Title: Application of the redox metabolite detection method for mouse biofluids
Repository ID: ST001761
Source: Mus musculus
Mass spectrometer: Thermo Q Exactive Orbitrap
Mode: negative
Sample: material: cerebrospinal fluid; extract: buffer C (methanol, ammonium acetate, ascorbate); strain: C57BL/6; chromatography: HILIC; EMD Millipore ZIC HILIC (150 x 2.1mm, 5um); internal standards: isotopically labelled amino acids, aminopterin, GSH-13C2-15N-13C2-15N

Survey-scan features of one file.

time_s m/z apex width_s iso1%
1158 166.023 1.9e4 6 -
1158 74.994 1.7e4 8 -
1158 737.762 1.7e4 11 -
1159 129.092 1.6e5 130 -
1159 631.797 2.0e4 5 -
1159 116.929 2.0e4 6 -
1161 633.297 8.5e4 36 -
1161 560.818 4.3e4 36 -
1162 825.064 6.7e4 23 -
1162 860.720 5.6e4 33 -
1162 719.099 4.1e4 11 -
1162 333.898 3.8e4 3 -
1162 122.033 3.1e4 27 -
1162 940.693 3.0e4 12 -
1162 82.975 2.9e4 9 -
1162 234.158 2.6e4 12 -
1162 178.095 1.9e4 8 -
1162 303.902 1.8e4 6 -
1164 129.019 1.4e5 15 -
1164 99.009 9.8e4 5 -
1164 666.783 5.8e4 47 -
1164 874.051 4.7e4 14 -
1164 896.041 4.6e4 15 -
1164 394.965 2.7e4 3 -
1164 454.352 2.0e4 15 -
1164 228.917 1.8e4 5 -
1165 772.249 7.7e4 44 -
1165 878.714 5.1e4 20 -
1165 951.194 4.6e4 27 -
1165 188.947 3.4e4 8 -
1165 191.020 3.1e4 30 -
1165 221.182 2.9e4 17 -
1165 223.134 2.3e4 18 -
1167 873.383 1.7e5 47 -
1167 200.957 8.7e4 89 -
1167 931.028 6.2e4 18 -
1167 296.919 3.7e4 23 -
1167 966.684 3.0e4 14 -
1167 182.010 2.8e4 20 -
1167 125.061 2.6e4 17 -
1167 294.919 2.5e4 9 -
1167 284.268 2.3e4 8 -
1167 130.051 2.2e4 12 -
1167 81.991 2.2e4 8 -
1167 598.810 2.1e4 9 -
1167 631.798 1.9e4 5 -
1167 167.038 1.7e4 8 -
1167 153.092 1.7e4 8 -
1168 613.802 1.1e5 48 -
1168 792.245 8.0e4 44 67
1168 739.262 7.8e4 48 -
1168 970.688 7.6e4 51 -
1168 878.214 7.4e4 35 -
1168 860.386 6.9e4 39 -
1168 124.972 6.5e4 35 -
1168 767.753 5.8e4 32 -
1168 188.947 4.6e4 23 -
1168 944.361 4.4e4 27 -
1168 79.865 2.3e4 48 -
1168 492.845 1.9e4 23 -
1168 103.413 1.9e4 35 -
1168 262.153 1.7e4 5 -
1169 633.797 4.7e4 26 -
1170 838.396 1.0e5 45 -
1170 666.282 8.7e4 44 -
1170 979.347 7.2e4 24 -
1170 838.730 4.5e4 18 -
1170 122.972 4.3e4 26 -
1170 162.966 4.2e4 24 -
1170 508.836 3.9e4 27 -
1170 186.972 3.5e4 30 -
1170 91.638 3.0e4 48 -
1170 240.950 3.0e4 12 -
1170 732.429 2.9e4 8 -
1170 664.782 2.1e4 8 -
1170 251.165 1.7e4 9 -
1171 758.758 1.1e5 45 -
1171 368.885 8.2e4 38 -
1171 123.971 7.8e4 39 -
1171 898.210 7.0e4 45 71
1171 825.231 6.9e4 50 163
1171 895.707 6.2e4 27 -
1171 931.195 5.7e4 50 148
1171 909.037 5.0e4 44 102
1171 182.989 4.0e4 24 -
1171 661.450 3.1e4 8 -
1171 419.867 2.6e4 9 -
1171 265.164 1.8e4 6 -
1171 384.876 1.7e4 3 -
1173 99.009 1.2e5 12 -
1173 507.836 7.2e4 32 -
1173 560.317 6.3e4 29 -
1173 547.828 6.3e4 25 -
1173 154.947 3.8e4 21 -
1173 376.907 3.3e4 11 -
1173 112.040 3.1e4 47 -
1173 228.947 2.4e4 6 -
1173 692.785 2.0e4 36 -
1173 355.873 1.7e4 3 -
1174 684.111 2.4e4 12 -
1174 171.960 1.2e5 38 -
1174 983.677 1.2e5 48 -
1174 270.942 6.8e4 18 -
1174 789.742 6.7e4 42 75
1174 122.972 5.8e4 24 -
1174 188.930 4.9e4 11 -
1174 185.971 4.8e4 38 -
1174 826.733 4.4e4 42 -
1174 93.019 3.8e4 6 -
1174 227.948 3.1e4 21 -
1174 966.350 3.0e4 8 -
1174 944.695 2.8e4 8 -
1174 294.921 2.8e4 9 -
1174 233.191 2.5e4 6 -
1174 122.033 2.4e4 12 -
1174 130.051 2.1e4 6 -
1174 350.870 2.0e4 8 -
1174 759.764 1.9e4 8 -
1174 165.997 1.8e4 6 -
1174 277.145 1.7e4 18 -
1175 579.812 1.6e5 21 -
1175 526.828 7.7e4 46 -
1175 613.301 7.3e4 43 -
1176 683.443 1.0e5 27 -
1176 164.964 8.3e4 32 -
1176 803.074 7.4e4 8 -
1176 313.918 6.0e4 30 -
1176 134.973 5.1e4 36 -
1176 754.422 4.7e4 14 -
1176 111.045 3.2e4 39 -
1176 548.829 3.0e4 24 -
1176 199.098 2.6e4 8 -
1177 895.373 1.5e5 44 -
1177 754.087 1.3e5 42 -
1177 100.002 1.3e5 32 -
1177 686.781 5.7e4 47 -
1177 100.989 5.0e4 11 -
1177 838.730 4.9e4 18 -
1177 224.083 3.7e4 10 -
1177 168.973 3.5e4 27 -
1177 91.639 3.1e4 47 -
1177 654.790 3.1e4 11 -
1177 212.002 2.9e4 15 -
1177 167.961 2.6e4 32 -
1177 165.973 2.5e4 20 -
1177 932.698 2.4e4 30 -
1177 122.974 1.9e4 6 -
1177 346.914 1.9e4 15 -
1179 767.418 1.5e5 41 -
1179 314.900 1.0e5 23 -
1179 966.016 1.0e5 30 -
1179 484.850 9.1e4 32 -
1179 402.872 8.7e4 30 -
1179 480.853 7.2e4 25 -
1179 845.229 6.7e4 45 84
1179 580.313 6.0e4 3 -
1179 162.967 5.5e4 17 -
1179 232.925 5.0e4 21 -
1179 984.179 3.7e4 36 -
1179 220.147 3.5e4 5 -
1179 362.891 3.5e4 24 -
1179 788.738 3.0e4 11 -
1179 335.398 2.8e4 10 -
1180 230.936 1.4e5 33 -
1180 944.026 1.2e5 42 -
1180 246.942 1.2e5 38 -
1180 253.927 1.0e5 25 -
1180 204.971 1.0e5 33 -
1180 101.989 8.2e4 42 -
1180 202.953 7.3e4 35 -
1180 188.930 6.2e4 9 -
1180 772.750 5.4e4 50 -
1180 145.984 5.2e4 33 -
1180 256.927 5.1e4 26 -
1180 389.877 3.8e4 15 -
1180 295.405 3.7e4 18 -
1180 310.935 3.4e4 27 -
1180 416.900 2.8e4 14 -
1180 449.861 2.6e4 11 -
1180 489.853 2.4e4 8 -
1181 652.791 1.6e5 48 -
1181 277.925 1.1e5 28 -
1181 293.920 9.0e4 28 -
1181 399.884 4.4e4 30 -
1181 465.856 2.5e4 17 -
1182 368.384 1.4e5 41 -
1182 99.009 9.6e4 8 -
1182 266.929 9.4e4 76 -
1182 187.955 8.7e4 36 -
1182 686.280 8.3e4 42 -
1182 228.944 7.6e4 35 -
1182 719.767 7.5e4 51 -
1182 190.955 7.3e4 33 -
1182 102.990 7.1e4 38 -
1182 296.908 7.1e4 34 -
1182 208.954 6.5e4 33 -
1182 237.932 6.3e4 17 -
1182 359.892 5.7e4 23 -
1182 82.975 4.9e4 14 -
1182 825.397 4.4e4 20 -
